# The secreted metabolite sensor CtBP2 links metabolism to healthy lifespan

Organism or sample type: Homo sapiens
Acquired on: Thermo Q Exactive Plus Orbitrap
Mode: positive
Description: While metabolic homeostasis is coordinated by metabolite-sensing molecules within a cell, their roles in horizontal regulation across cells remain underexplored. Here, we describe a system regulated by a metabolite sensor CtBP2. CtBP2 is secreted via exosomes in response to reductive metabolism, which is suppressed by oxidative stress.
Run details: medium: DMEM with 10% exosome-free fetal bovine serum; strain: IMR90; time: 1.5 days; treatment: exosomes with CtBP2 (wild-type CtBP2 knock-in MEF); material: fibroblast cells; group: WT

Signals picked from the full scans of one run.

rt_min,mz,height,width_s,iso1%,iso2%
6.67,76.039,3.5e5,2,-,-
6.67,754.229,1.7e5,4,5,-
6.67,646.770,1.5e5,5,-,-
6.68,646.626,1.9e5,4,-,-
6.71,76.039,2.7e5,7,-,-
6.71,227.605,1.6e5,3,17,-
6.73,170.081,2.0e5,2,-,-
6.74,770.732,2.5e5,4,3,-
6.74,770.565,1.9e5,4,100,-
6.74,771.066,1.5e5,4,-,-
6.76,170.081,9.5e5,2,8,1
6.77,163.084,1.8e5,2,-,-
6.80,163.107,2.4e5,3,6,-
6.80,163.585,2.3e5,3,12,-
6.81,325.160,3.7e6,3,12,1
6.81,144.138,2.5e5,3,6,-
6.84,129.066,1.9e5,2,-,-
6.85,272.621,5.7e5,3,21,-
6.87,129.066,1.2e6,2,5,1
6.87,193.068,2.0e5,3,15,-
6.87,168.065,1.8e5,3,8,-
6.92,133.080,5.3e5,2,3,-
6.93,132.076,2.3e7,3,5,-
6.94,132.076,2.7e7,2,4,-
6.94,263.146,8.4e5,3,8,-
6.94,133.073,2.6e5,3,5,-
6.94,823.594,2.0e5,4,50,-
6.94,706.081,1.7e5,5,-,-
6.95,184.169,4.0e5,3,14,-
6.95,65.060,3.1e5,3,3,-
6.95,709.933,3.1e5,3,-,-
6.95,710.219,2.5e5,3,-,-
6.95,710.076,2.5e5,4,-,-
6.95,706.224,1.7e5,4,-,-
6.95,621.318,1.5e5,4,42,-
6.96,828.088,4.7e5,3,6,-
6.96,828.422,2.9e5,4,-,-
6.96,827.921,2.5e5,4,172,-
6.96,709.790,2.0e5,4,7,-
6.96,823.427,1.8e5,5,92,-
6.96,710.363,1.5e5,3,-,-
6.96,147.076,2.9e5,2,5,-
6.98,279.628,3.3e5,3,23,-
7.02,557.817,2.1e5,4,37,-
7.03,557.566,1.9e5,4,82,-
7.07,204.123,5.0e6,2,10,-
7.07,173.092,2.5e5,2,6,-
7.08,90.055,3.0e7,3,4,1
7.08,158.154,1.2e6,2,9,-
7.08,91.058,1.1e6,2,1,-
7.09,90.055,3.6e7,2,3,1
7.09,179.102,7.3e5,3,7,1
7.09,90.055,3.2e7,2,4,1
7.09,65.060,3.2e5,3,3,-
7.10,158.154,7.8e5,3,-,-
7.11,90.055,1.9e7,2,2,-
7.11,622.028,1.1e6,9,-,-
7.12,90.055,1.3e7,2,3,-
7.13,90.055,8.5e6,2,5,-
7.17,163.071,1.7e5,3,5,-
7.23,308.631,4.1e5,3,22,-
7.25,202.180,3.0e7,4,1,1
7.26,203.183,3.6e6,4,0,-
7.27,65.060,3.6e5,3,2,-
7.28,218.138,1.0e6,2,10,1
7.33,90.055,2.1e5,5,-,-
7.40,291.129,4.4e5,2,-,-
7.41,337.142,2.8e5,3,30,-
7.42,291.129,1.2e6,2,11,1
7.46,175.108,2.2e5,3,7,-
7.48,90.055,2.0e5,4,3,-
7.49,232.154,4.7e5,3,12,1
7.52,244.202,1.5e5,3,13,-
7.54,104.071,2.1e5,2,-,-
7.56,276.155,3.6e5,2,22,2
7.57,138.581,1.9e5,3,-,-
7.58,276.155,7.2e5,2,11,1
7.58,244.612,4.5e5,2,29,-
7.58,104.071,4.1e5,2,6,-
7.59,246.170,4.5e5,3,12,1
7.60,244.110,4.6e6,3,20,-
7.60,325.160,5.9e5,4,11,1
7.60,145.049,2.1e5,3,5,-
7.60,487.213,8.4e5,4,18,3
7.64,189.123,2.2e5,2,13,-
7.65,150.969,1.7e5,43,2,-
7.66,189.123,3.6e5,2,8,-
7.68,246.206,2.2e5,2,-,-
7.72,229.118,2.3e5,7,11,2
7.73,191.066,2.2e5,2,-,-
7.73,268.104,3.5e5,2,20,2
7.75,268.104,7.1e5,2,10,1
7.76,191.066,2.2e6,3,6,1
7.76,246.206,1.4e6,6,14,1
7.78,248.222,9.9e5,3,14,-
7.78,118.086,1.6e5,27,-,-
7.79,205.082,1.9e6,3,7,1
7.79,132.077,2.4e5,6,-,-
7.80,223.074,8.2e6,2,9,5
7.80,119.089,2.5e5,2,-,-
7.80,72.081,1.9e5,2,-,-
7.81,203.139,3.0e5,4,11,6
7.83,118.086,4.8e7,2,6,1
7.84,118.086,5.4e7,4,6,-
7.84,72.081,2.9e6,3,4,-
7.84,235.165,1.9e6,3,10,-
7.85,72.081,2.5e6,3,4,-
7.85,65.060,3.6e5,3,4,-
7.86,119.089,2.8e6,4,3,-
7.86,106.050,8.1e5,2,-,-
7.86,191.066,4.5e5,3,7,-
7.87,107.053,3.5e5,2,3,2
7.87,65.060,2.2e5,5,6,-
7.88,88.039,5.0e5,2,4,-
7.88,60.044,2.4e5,2,-,-
7.89,107.053,8.4e5,4,1,1
7.90,106.050,2.4e7,3,0,1
7.90,211.092,5.8e5,3,7,1
7.90,60.044,3.8e5,2,-,-
7.90,298.096,3.2e5,3,12,4
7.92,106.050,1.4e7,2,-,-
7.92,276.216,6.2e5,2,27,1
7.92,120.065,1.8e5,2,8,-
7.93,132.077,2.2e5,9,5,2
7.94,118.086,4.7e5,5,-,-
7.94,120.065,3.6e5,2,4,-
7.95,86.096,9.0e5,2,-,-
7.96,133.105,1.7e6,2,13,1
7.96,219.133,2.6e5,2,-,-
7.97,132.102,4.7e7,2,11,1
7.98,86.096,8.4e6,2,5,-
7.98,246.243,1.6e5,3,17,-
7.99,132.102,7.4e7,3,0,-
7.99,86.096,9.2e6,3,5,-
7.99,133.099,2.6e5,4,8,-
7.99,263.197,3.0e6,3,11,1
7.99,219.134,8.1e5,3,10,1
8.00,86.096,8.6e6,2,5,-
8.00,65.060,5.0e5,4,2,-
8.00,87.100,4.2e5,4,2,-
8.03,276.216,3.6e6,4,15,-
8.04,132.077,4.0e5,3,-,-
8.05,258.170,7.2e5,3,12,-
8.05,130.086,2.9e5,3,6,24
8.07,86.096,7.0e6,2,5,-
8.08,132.102,8.4e7,3,7,-
8.08,263.196,3.3e6,3,11,-
8.08,133.099,2.9e5,3,-,-
8.08,245.113,2.7e5,4,10,-
8.09,86.096,7.1e6,3,5,-
8.10,316.211,5.7e5,4,15,-
8.11,132.077,1.0e6,3,-,-
8.11,65.060,3.6e5,5,3,-
8.12,235.092,9.6e5,2,10,1
8.14,302.196,1.4e6,2,28,-
8.14,233.149,2.0e5,6,10,-
8.14,221.076,1.6e5,4,8,-
8.15,132.077,1.5e6,4,5,-
8.15,231.170,2.4e5,3,11,-
8.16,120.065,2.3e5,2,5,-
8.17,302.195,4.0e6,3,10,1
8.17,303.199,6.4e5,2,5,1
8.18,132.102,8.9e5,6,6,-
8.18,120.065,2.7e5,2,4,-
8.18,132.077,1.3e6,7,0,-
8.20,132.076,1.1e6,2,-,-
8.20,246.144,1.5e5,3,11,3
8.24,120.065,3.7e6,2,-,-
8.24,231.097,1.9e5,5,9,-
8.25,133.060,4.8e5,2,-,-
8.26,274.273,2.0e6,2,14,1
8.26,146.117,1.8e5,2,8,-
8.27,120.065,7.6e7,2,5,1
8.27,102.055,4.7e6,3,4,1
8.28,120.065,8.7e7,2,5,1
8.28,239.123,4.1e6,3,8,1
8.28,74.060,2.1e6,4,3,-
8.28,121.062,3.1e5,4,-,-
8.28,87.055,1.7e5,2,-,-
8.29,265.114,1.0e6,3,8,-
8.29,252.118,1.0e6,3,9,-
8.29,134.064,6.0e5,4,12,-
8.30,102.055,4.9e6,3,-,-
8.30,622.028,1.1e6,10,14,2
8.30,65.060,3.8e5,5,-,-
8.34,133.061,2.5e6,2,-,-
8.35,132.077,7.4e5,2,4,-
8.40,261.144,1.5e5,5,12,-
8.42,150.058,1.2e7,2,0,9
8.43,151.061,1.5e6,3,5,4
8.43,133.031,1.2e6,2,5,4
8.43,116.070,8.2e5,2,-,-
8.43,104.053,4.0e5,3,-,-
8.43,65.060,2.1e5,2,-,-
8.43,151.057,2.0e5,3,-,-
8.44,102.055,1.6e5,5,-,-
8.45,147.076,1.2e8,4,0,1
8.45,130.050,1.4e7,2,5,1
8.45,148.079,7.0e6,4,2,1
8.45,84.044,2.7e6,4,5,-
8.45,117.074,4.3e5,2,-,-
8.45,101.071,2.9e5,4,-,-
8.45,277.139,1.9e5,3,20,-
8.46,293.145,1.7e7,3,11,1
8.46,585.283,9.1e5,3,39,-
8.46,294.142,2.0e5,3,-,-
8.46,512.248,1.8e5,3,55,-
8.47,65.060,5.5e5,3,-,-
8.47,737.091,2.5e5,3,19,-
8.47,70.065,1.7e5,2,-,-
8.48,130.050,1.1e7,2,-,-
8.48,147.055,2.0e5,4,-,-
8.49,116.070,7.1e7,2,4,-
8.50,262.139,6.9e5,4,9,-
8.50,116.070,8.5e7,3,6,-
8.50,117.067,2.7e5,4,6,-
8.51,231.134,4.7e6,4,10,1
8.52,65.060,5.3e5,4,4,-
8.54,118.086,1.8e5,13,-,-
8.55,215.059,1.2e6,2,19,11
8.56,166.053,2.7e5,21,6,4
8.56,330.122,1.5e5,4,14,-
8.56,359.155,4.7e5,3,14,2
8.57,215.059,3.2e6,3,7,4
8.58,162.076,1.5e6,3,5,-
8.58,376.232,1.2e6,2,18,1
8.58,249.071,7.3e5,2,9,-
8.58,506.208,1.6e5,2,-,-
8.59,148.060,1.8e8,2,0,1
8.59,188.070,9.1e5,2,13,-
8.59,362.112,6.3e5,2,19,4
8.59,396.124,5.2e5,2,16,-
8.59,309.128,1.8e5,2,-,-
8.60,149.064,1.0e7,5,3,1
8.60,205.097,9.5e6,4,11,1
8.60,130.050,6.7e6,2,5,1
8.60,102.055,2.0e6,2,4,-
8.60,352.149,1.9e6,3,19,-
8.60,736.272,2.4e5,4,53,-
8.60,144.077,1.5e5,3,-,-
8.61,295.113,2.0e7,3,10,1
8.61,84.044,4.9e6,3,4,-
8.61,662.746,2.4e5,3,60,-
8.62,148.057,1.4e6,5,-,-
8.62,65.060,4.2e5,3,3,-
8.63,148.063,9.6e5,5,-,-
8.63,148.040,2.3e5,5,-,-
8.63,148.054,2.2e5,4,-,-
8.63,152.210,1.5e5,6,-,-
8.64,166.086,5.9e6,2,-,-
8.64,84.044,3.4e6,3,-,-
8.64,148.056,5.7e5,5,-,-
8.64,769.080,2.7e5,6,-,-
8.64,148.081,2.6e5,3,7,-
8.65,120.081,6.5e5,2,-,-
8.66,263.123,3.0e5,4,11,-
8.67,65.060,4.6e5,2,-,-
8.68,313.139,4.5e5,4,15,-
8.69,121.084,3.0e5,4,-,-
8.69,167.089,5.0e6,3,0,1
8.69,120.081,3.8e6,5,7,-
8.69,132.076,6.6e5,4,-,-
8.69,176.103,3.2e5,5,10,-
8.70,166.086,4.9e7,4,10,-
8.70,103.054,2.8e5,4,10,-
8.71,120.081,3.7e6,4,7,-
8.71,331.164,1.2e6,4,19,2
8.71,65.060,4.0e5,4,-,-
8.72,167.083,1.7e5,2,-,-
8.73,166.090,2.5e5,7,-,-
8.74,132.077,8.4e5,3,-,-
8.78,132.077,1.0e6,2,0,1
8.81,166.053,3.0e5,9,-,-
8.84,132.077,6.7e5,4,-,-
8.86,118.086,7.7e6,2,-,-
8.87,182.081,5.3e5,2,-,-
8.88,118.086,9.5e6,2,0,-
8.88,235.165,9.5e5,4,9,-
8.88,119.089,4.8e5,3,2,-
8.89,182.081,9.3e6,2,-,-
8.90,118.086,8.8e6,2,0,-
8.90,136.075,5.2e5,2,-,-
8.91,165.054,9.9e5,2,10,1
8.92,182.081,4.1e7,2,0,1
8.92,183.084,3.6e6,2,0,1
8.93,165.054,1.5e6,3,10,1
8.93,123.044,3.6e5,4,7,-
8.94,183.084,3.9e6,3,4,1
8.94,363.154,2.2e6,4,18,2
8.94,136.076,1.2e6,4,8,-
8.94,65.060,3.9e5,6,-,-
8.96,132.077,5.8e5,2,-,-
8.98,148.060,4.2e5,5,-,-
8.99,132.077,5.6e5,2,-,-
9.01,166.053,3.0e5,7,-,-
9.02,132.077,5.5e5,3,-,-
9.05,166.053,3.0e5,13,-,-
9.05,118.086,1.8e5,3,-,-
9.12,469.202,1.6e5,4,21,3
9.13,132.077,6.2e5,2,-,-
9.15,88.039,3.3e5,2,-,-
9.16,134.045,1.2e7,2,0,1
9.16,118.086,1.6e5,10,-,-
9.17,132.077,6.9e5,5,-,-
9.18,134.045,2.0e7,2,0,1
9.19,267.082,9.1e5,3,9,1
9.19,135.048,8.8e5,4,1,1
9.19,116.034,4.1e5,4,4,-
9.20,134.044,1.8e7,3,0,1
9.20,88.039,5.4e5,2,4,-
9.20,65.060,2.0e5,3,4,-
9.22,132.077,6.0e5,2,-,-
9.25,132.077,5.7e5,15,-,-
9.26,166.053,2.9e5,4,-,-
9.33,166.053,6.3e5,4,5,4
9.38,418.630,1.8e5,4,29,-
9.45,132.065,1.7e5,2,-,-
9.47,182.048,2.6e5,2,-,-
9.48,132.076,5.1e5,2,-,-
9.48,150.969,1.6e5,24,2,-
9.48,118.086,1.5e5,23,-,-
9.49,191.066,2.6e5,4,7,1
9.50,132.065,2.4e6,2,5,-
9.51,182.048,9.6e5,3,5,4
9.52,132.065,2.3e6,4,6,-
9.52,278.572,2.3e5,5,22,-
9.52,307.083,2.5e5,2,-,-
9.52,205.082,1.5e5,4,7,-
9.58,65.060,3.1e5,2,-,-
9.61,65.060,4.3e5,5,-,-
9.62,307.083,5.1e7,5,24,-
9.62,613.159,5.4e6,4,21,7
9.62,308.081,4.0e6,5,21,-
9.62,68.127,2.4e5,3,-,-
9.64,308.090,3.8e6,5,11,5
9.64,276.119,5.2e5,9,13,9
9.65,132.077,7.0e5,7,-,-
9.68,243.074,2.9e5,6,8,-
9.69,132.077,7.0e5,2,-,-
9.71,178.071,1.6e5,4,7,-
9.73,132.077,7.0e5,4,-,-
9.77,132.077,7.0e5,3,-,-
9.83,132.077,7.0e5,4,0,-
9.86,132.077,7.0e5,6,-,-
9.89,132.077,7.0e5,3,-,-
9.97,132.077,7.1e5,7,-,-
10.03,247.129,1.9e5,4,10,1
10.04,132.077,7.3e5,5,-,-
10.08,266.123,3.2e5,2,-,-
10.09,367.149,4.5e5,5,16,1
10.11,266.123,5.0e5,3,12,1
10.12,132.077,7.2e5,3,-,-
10.15,132.077,6.9e5,2,-,-
10.19,132.077,6.6e5,3,-,-
10.19,261.144,1.8e5,5,11,-
10.31,336.140,4.7e5,5,12,1
10.36,277.103,1.6e5,5,10,1
10.37,132.077,6.6e5,2,-,-
10.44,132.077,7.7e5,7,-,-
10.44,290.134,2.1e5,5,10,-
10.45,65.060,4.8e5,4,3,1
10.47,308.090,3.5e7,5,11,4
10.47,615.174,8.9e5,4,22,9
10.48,276.119,4.2e5,8,11,8
10.48,309.088,2.2e5,5,-,-
10.49,65.060,3.8e5,4,-,-
10.50,132.077,7.7e5,2,-,-
10.55,132.077,6.8e5,4,-,-
10.56,306.129,6.4e5,5,12,-
10.59,132.077,6.1e5,3,-,-
10.62,268.102,2.7e5,5,9,2
10.67,389.131,3.0e5,5,11,-
10.67,338.101,2.0e5,5,12,4
10.76,132.077,6.5e5,8,-,-
10.80,309.129,1.5e5,5,13,2
10.80,282.118,2.5e5,5,10,2
10.86,132.077,6.0e5,2,-,-
10.96,388.109,1.6e5,6,27,-
11.05,134.027,1.0e6,2,-,-
11.05,132.077,5.4e5,2,-,-
11.06,132.077,5.4e5,3,-,-
11.07,134.027,1.4e6,2,0,4
11.09,134.027,1.2e6,4,0,4
11.11,482.198,1.3e6,5,19,3
11.11,132.077,5.5e5,7,-,-
11.13,428.176,4.0e5,5,16,3
11.19,132.077,5.1e5,8,-,-
11.26,414.160,2.2e5,5,15,3
11.53,132.077,6.0e5,3,-,-
11.63,132.077,8.0e5,8,-,-
11.63,424.102,1.8e5,7,17,4
11.68,132.077,8.2e5,17,-,-
12.02,132.077,4.1e5,10,-,-
12.11,132.077,3.9e5,3,-,-
12.18,132.077,3.8e5,2,-,-
12.20,132.077,3.5e5,2,-,-
12.26,194.048,2.3e5,2,-,-
12.27,150.969,4.3e5,3,2,-
12.30,194.048,1.2e6,2,-,-
12.35,194.048,3.3e6,3,0,4
